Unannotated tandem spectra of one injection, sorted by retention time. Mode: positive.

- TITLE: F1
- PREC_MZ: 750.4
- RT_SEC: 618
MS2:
227.0 (2)
693.3 (4)
709.4 (100)
710.4 (43)
711.4 (54)
712.4 (18)
713.4 (5)
714.4 (3)
750.4 (4)

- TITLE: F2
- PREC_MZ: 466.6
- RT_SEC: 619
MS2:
88.6 (6)
108.4 (7)
146.5 (6)
160.0 (5)
165.1 (6)
169.0 (7)
180.1 (6)
227.0 (16)
229.0 (12)
237.1 (6)
239.2 (5)
242.3 (7)
243.3 (6)
256.3 (6)
266.0 (9)
270.0 (5)
324.2 (5)
326.4 (7)
330.9 (5)
335.0 (6)
406.3 (5)
446.6 (7)
463.8 (7)
464.3 (6)
464.8 (7)
466.3 (15)
466.5 (100)
466.8 (18)

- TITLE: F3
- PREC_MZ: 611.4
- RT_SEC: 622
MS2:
123.1 (4)
159.0 (3)
175.1 (3)
227.0 (6)
252.9 (8)
272.2 (4)
272.7 (4)
289.1 (3)
351.2 (4)
362.9 (3)
384.9 (3)
409.3 (3)
446.9 (3)
447.3 (3)
473.9 (4)
493.6 (3)
516.5 (3)
540.4 (4)
545.2 (4)
545.4 (4)
576.4 (3)
600.9 (4)
607.4 (4)
609.4 (4)
609.8 (3)
611.4 (100)
611.6 (3)
611.7 (3)

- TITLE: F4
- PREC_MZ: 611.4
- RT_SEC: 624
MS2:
108.9 (4)
122.1 (4)
174.9 (4)
184.9 (5)
226.9 (5)
228.0 (4)
237.2 (3)
242.9 (4)
282.3 (5)
284.3 (4)
387.0 (5)
388.9 (5)
431.3 (4)
473.2 (3)
500.9 (4)
515.3 (4)
520.6 (4)
524.9 (4)
576.4 (4)
577.4 (3)
584.5 (4)
600.9 (4)
609.3 (4)
609.4 (11)
611.1 (5)
611.3 (5)
611.4 (100)
611.5 (4)

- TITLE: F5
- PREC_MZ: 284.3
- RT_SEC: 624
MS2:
70.6 (7)
137.6 (5)
149.3 (6)
196.2 (5)
219.0 (6)
228.2 (6)
235.9 (5)
239.9 (6)
242.2 (6)
266.3 (6)
268.3 (6)
282.3 (8)
284.3 (100)

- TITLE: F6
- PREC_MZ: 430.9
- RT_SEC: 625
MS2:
109.1 (4)
159.0 (10)
175.1 (4)
175.2 (7)
188.7 (5)
226.0 (6)
227.0 (100)
228.0 (8)
229.5 (4)
252.9 (6)
261.2 (5)
294.1 (5)
296.2 (5)
299.0 (5)
320.9 (10)
322.9 (7)
343.2 (5)
354.4 (5)
362.9 (9)
391.2 (5)
411.4 (8)
428.3 (12)
428.4 (7)
428.7 (6)
429.3 (9)
429.4 (7)
430.8 (5)
431.3 (5)

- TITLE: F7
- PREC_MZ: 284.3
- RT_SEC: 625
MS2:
102.8 (6)
111.9 (7)
117.0 (7)
133.0 (16)
161.1 (5)
163.6 (6)
201.1 (5)
201.9 (6)
209.2 (5)
218.1 (5)
222.1 (7)
243.9 (6)
267.2 (7)
284.0 (4)
284.3 (100)
284.5 (5)

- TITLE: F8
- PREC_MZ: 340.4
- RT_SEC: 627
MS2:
167.5 (9)
184.2 (10)
190.9 (6)
227.1 (8)
298.3 (6)
301.1 (6)
301.1 (6)
321.3 (6)
338.3 (11)
338.3 (11)
340.4 (100)
340.8 (6)

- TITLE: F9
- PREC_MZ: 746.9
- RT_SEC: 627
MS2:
159.0 (5)
226.9 (5)
233.1 (2)
360.3 (3)
437.2 (2)
448.8 (2)
472.9 (2)
496.9 (2)
571.3 (2)
599.6 (2)
693.4 (4)
694.4 (6)
709.4 (100)
710.4 (26)
711.4 (14)
744.3 (2)
746.8 (7)

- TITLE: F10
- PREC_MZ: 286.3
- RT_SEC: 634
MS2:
66.1 (6)
83.1 (5)
109.6 (5)
122.1 (5)
145.9 (6)
182.9 (6)
184.9 (5)
217.3 (6)
229.2 (5)
241.0 (5)
242.8 (5)
243.9 (6)
248.5 (5)
264.9 (5)
267.3 (6)
268.3 (5)
284.3 (47)
284.3 (7)
286.3 (100)

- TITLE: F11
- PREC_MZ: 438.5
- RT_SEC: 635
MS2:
139.3 (2)
159.0 (1)
183.1 (2)
186.9 (2)
201.0 (2)
214.3 (2)
226.9 (5)
227.2 (2)
240.3 (2)
243.9 (2)
259.7 (2)
278.2 (2)
278.4 (2)
301.2 (2)
321.3 (2)
323.4 (2)
362.9 (2)
369.3 (2)
371.2 (5)
379.3 (2)
401.3 (2)
416.5 (2)
429.3 (2)
436.3 (2)
438.2 (2)
438.3 (2)
438.3 (2)
438.5 (100)

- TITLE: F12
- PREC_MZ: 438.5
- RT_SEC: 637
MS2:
133.1 (3)
160.0 (3)
191.9 (3)
198.0 (2)
216.3 (2)
226.9 (2)
234.9 (2)
242.3 (3)
251.0 (2)
285.3 (3)
301.2 (3)
337.8 (3)
366.0 (2)
371.2 (9)
388.4 (2)
394.0 (3)
394.8 (2)
398.7 (2)
402.3 (3)
427.1 (3)
432.9 (2)
436.2 (2)
436.2 (3)
436.4 (2)
436.5 (2)
438.2 (2)
438.5 (100)
438.8 (4)

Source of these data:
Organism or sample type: Cyanobacteria
MS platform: maXis
Preparation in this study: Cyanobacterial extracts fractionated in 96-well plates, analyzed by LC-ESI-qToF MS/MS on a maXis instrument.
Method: LC-ESI-qToF MS/MS, maXis
Title: Cyanobacteria
Accession: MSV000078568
